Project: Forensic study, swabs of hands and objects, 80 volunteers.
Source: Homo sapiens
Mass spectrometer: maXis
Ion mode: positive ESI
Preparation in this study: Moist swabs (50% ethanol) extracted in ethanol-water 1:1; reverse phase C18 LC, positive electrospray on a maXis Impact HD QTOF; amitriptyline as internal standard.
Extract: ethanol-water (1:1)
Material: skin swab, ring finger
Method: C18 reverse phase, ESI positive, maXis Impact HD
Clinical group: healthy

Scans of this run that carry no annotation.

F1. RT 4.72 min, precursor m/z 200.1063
M/Z  intensity
114.9678  0.29
158.0117  0.23
158.1631  0.28
170.0614  0.27
171.1026  0.26
185.0171  0.23
188.9870  0.24
196.0782  0.26
197.0928  0.26
200.1046  1.00

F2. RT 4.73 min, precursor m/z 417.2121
M/Z  intensity
111.0455  0.33
155.0697  0.45
171.1027  0.21
173.0801  0.49
229.1355  0.31
235.1151  0.21
330.1198  0.22
345.1481  0.28
410.2403  0.23
417.2121  1.00

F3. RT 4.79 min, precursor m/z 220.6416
M/Z  intensity
99.0819  0.82
135.1127  1.00
140.9935  0.56
163.0857  0.71
192.0378  0.79
200.1182  0.87
209.0255  0.64
209.0974  0.74
209.1290  0.60
218.1385  0.65

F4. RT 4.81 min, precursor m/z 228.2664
M/Z  intensity
137.0629  0.17
149.0603  0.17
161.0132  0.18
166.0669  0.19
183.1112  0.17
195.1217  0.27
201.0078  0.19
209.1620  0.21
225.0360  0.18
228.2700  1.00

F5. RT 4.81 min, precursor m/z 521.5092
M/Z  intensity
80.0531  0.47
99.0839  0.52
115.1447  0.48
188.1024  0.51
212.1381  0.46
412.1708  0.47
425.2440  0.53
426.1955  0.48
507.4956  0.61
519.2874  1.00

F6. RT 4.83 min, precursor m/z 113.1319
M/Z  intensity
110.5581  1.00

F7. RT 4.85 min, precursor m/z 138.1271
M/Z  intensity
83.0636  0.44
95.0477  0.34
96.0815  0.32
110.0926  0.55
121.0438  0.43
121.0989  0.58
138.1296  1.00

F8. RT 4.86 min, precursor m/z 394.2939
M/Z  intensity
125.0969  0.26
145.0994  0.32
196.0835  0.25
203.0460  0.27
257.0639  0.25
286.1586  0.25
357.1097  0.28
363.6913  0.26
379.4354  0.25
394.2981  1.00

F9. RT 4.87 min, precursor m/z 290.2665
M/Z  intensity
99.1136  0.14
122.0783  0.14
155.1450  0.16
231.0577  0.14
242.2454  0.18
259.0756  0.14
268.0405  0.15
272.2580  0.14
277.0586  0.16
290.2699  1.00

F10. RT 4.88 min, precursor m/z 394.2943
M/Z  intensity
104.0675  0.86
123.0819  0.90
172.0971  0.96
192.1810  0.87
226.0629  0.89
237.1620  0.93
240.0854  0.92
246.0981  0.86
270.0882  1.00
333.1711  0.93

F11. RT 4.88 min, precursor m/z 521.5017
M/Z  intensity
89.0635  0.50
133.0885  0.75
144.0740  0.52
177.1071  0.45
225.2328  0.43
239.0915  0.72
461.2839  0.52
518.3058  0.60
519.0136  0.48
519.3036  1.00

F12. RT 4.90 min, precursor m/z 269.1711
M/Z  intensity
107.0457  0.42
121.0284  0.41
145.0993  0.39
184.0969  0.46
223.0986  0.60
240.2300  0.46
245.0649  0.55
250.1026  0.41
251.1569  0.44
269.1722  1.00
